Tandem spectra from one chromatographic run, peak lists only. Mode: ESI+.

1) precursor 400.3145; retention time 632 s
mz,intensity
400.3141,100
172.1134,20
309.0375,13
343.1843,11
274.1712,10
380.2647,10
385.0991,10
116.0617,10
341.1559,10
171.0578,10
232.9818,10
311.1693,10
315.1478,10
162.9809,10
187.0889,9
326.2397,9
139.0132,9
296.2732,9
107.0500,8
130.0794,8
300.1977,8
355.1729,8
225.1000,8
242.2258,8
243.1114,8
245.1645,8
118.9535,8
147.0889,8

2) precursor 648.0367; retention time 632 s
mz,intensity
648.0327,100
215.1273,14
496.2716,11
102.0602,10
371.1977,10
409.7308,9
442.7597,8
438.2387,8
641.8586,8
157.0954,8
342.6887,8
454.2480,8
190.1081,7
487.7590,7
598.9590,7
487.2859,7
198.9743,7
498.5919,7
154.0895,7
612.3565,7
437.2516,7
231.0409,7
429.3113,7
505.2840,7
605.3539,7
611.7189,7
525.2975,7
546.2079,7

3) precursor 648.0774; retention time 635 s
mz,intensity
648.0754,100
409.2523,26
380.2265,16
389.2373,16
496.3070,15
438.2676,14
505.2974,12
455.2817,12
467.7834,11
563.3538,11
342.2007,11
546.6656,10
380.7357,9
327.2199,9
351.2089,9
416.2550,9
336.0710,9
506.3103,9
207.1364,9
264.1699,9
244.9934,9
548.3354,9
621.3997,9
558.1028,9
102.0668,8
255.1402,8
618.3938,8
419.2332,8

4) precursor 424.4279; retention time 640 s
mz,intensity
424.4279,100
172.1575,23
422.2895,21
200.1929,16
378.0803,12
258.1020,11
244.1940,10
157.1025,10
287.1017,10
413.9851,10
207.0534,10
210.9879,10
234.0718,9
273.0832,9
380.1138,9
381.3395,9
189.0118,9
290.0565,9
359.2058,9
220.9993,9
265.0716,9
308.2147,9
381.2464,8
385.2144,8
324.3019,8
340.2555,8
409.7088,8
139.0083,8

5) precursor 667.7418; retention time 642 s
mz,intensity
667.7397,100
447.2570,25
505.3049,19
525.3113,19
203.0535,18
493.1221,18
387.2063,18
554.3364,18
227.7979,17
666.1516,17
504.9609,16
555.4291,16
137.0985,16
466.2704,16
665.6870,15
273.1638,15
651.4166,15
146.9933,15
609.0609,15
666.0820,15
313.1832,14
549.2064,14
218.0545,14
648.3832,14
555.3495,14
102.0602,14
230.9652,14
426.1252,14

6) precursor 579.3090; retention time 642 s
mz,intensity
579.3090,100
176.8137,14
196.0084,14
249.2872,13
445.1055,13
294.1199,13
175.0269,12
425.2065,12
107.9612,11
316.0887,11
107.0418,11
288.1368,11
415.1461,11
436.8320,11
241.0331,11
284.7992,11
301.9649,11
203.0546,10
427.1106,10
577.2722,10
300.1506,10
328.2120,10
536.0786,10
81.9938,10
396.1973,10
412.2229,10
577.4801,10
195.9817,9

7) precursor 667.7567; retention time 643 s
mz,intensity
667.7591,100
255.1504,24
467.7857,20
409.2456,20
313.1994,17
146.0561,16
612.9974,16
498.9655,16
512.9833,15
273.1736,15
540.3349,15
175.1357,14
345.1879,14
518.8033,14
665.9005,14
117.0848,14
525.8294,14
183.1061,14
567.3452,14
583.3134,14
651.4211,14
177.0958,14
381.2206,14
115.0690,13
256.9597,13
526.2009,13
567.0138,13
133.0771,13

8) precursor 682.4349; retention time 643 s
mz,intensity
682.4268,100
429.2562,29
670.9230,26
641.4097,24
448.2719,22
410.2458,20
679.4278,20
215.1402,20
377.8977,20
505.3104,20
612.3796,20
642.3881,19
447.2834,19
563.3493,18
581.7013,18
680.6230,18
286.8497,18
351.2156,17
515.2957,17
671.4451,17
400.2446,17
662.9420,17
503.2839,17
583.8896,17
221.9994,16
621.3994,16
669.0880,16
341.1004,16

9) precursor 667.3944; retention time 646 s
mz,intensity
667.3910,100
505.2868,11
322.1797,9
117.0791,8
409.2303,8
554.3224,7
389.2189,7
467.2570,7
506.2964,6
642.3762,6
157.0928,6
537.2838,6
371.8728,6
299.1604,6
254.1264,6
351.1892,6
430.7497,6
507.2943,6
224.8657,6
665.6357,6
124.0685,5
214.1200,5
361.2017,5
170.0304,5
444.2458,5
525.2931,5
476.2684,5

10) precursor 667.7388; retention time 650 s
mz,intensity
667.7380,100
447.2594,10
467.7747,7
331.1857,7
158.9517,6
583.3477,6
496.2959,6
505.3045,6
81.0655,5
557.9923,5
410.2454,5
648.6235,5
564.3387,5
248.1606,5
351.6898,4
438.2583,4
609.7109,4
531.1583,4
221.7797,4
665.1662,4
445.1203,4
175.1331,4
651.3450,4
659.1354,4
188.0699,4
448.2661,4
612.1135,4
666.1592,4

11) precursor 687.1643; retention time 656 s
mz,intensity
685.4659,100
687.1697,55
496.3442,22
186.1394,18
117.0945,16
671.0196,14
233.1907,14
487.3365,13
505.3607,11
516.6954,11
641.4839,11
503.3348,10
116.0857,10
685.2545,10
416.3115,10
372.2498,10
177.1303,10
387.2786,9
685.5571,9
409.2875,9
634.1337,9
158.9715,9
146.9206,9
147.1087,9
168.1218,9
663.9626,9
357.2404,9
540.4052,9

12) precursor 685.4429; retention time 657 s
mz,intensity
685.4421,100
186.1255,11
584.4107,11
115.0793,8
117.0927,8
380.7583,7
516.3525,7
389.2609,7
583.3998,7
496.3288,7
371.2337,7
487.3128,6
447.2937,6
682.4253,6
570.9750,6
648.7833,6
674.4409,5
648.4492,5
681.5946,5
409.7743,5
429.3044,5
439.7962,5
470.2690,5
604.4075,5
660.9620,5
679.4686,5
669.9501,5
508.6882,5

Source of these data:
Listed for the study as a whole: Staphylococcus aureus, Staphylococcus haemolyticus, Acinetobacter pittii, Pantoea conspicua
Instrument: maXis
Preparation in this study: 50% MeOH extraction of bacterial isolates; C18 reversed-phase UHPLC, Bruker maXis Impact QTOF, positive mode LC-MS/MS, 5 uL injection.
Method: C18 reversed phase, positive mode, maXis Impact
Material: bacterial isolate extract
Extract: 50% methanol
Study: Metabolome vs Metagenome Project
Keywords: Bacteria, ISS
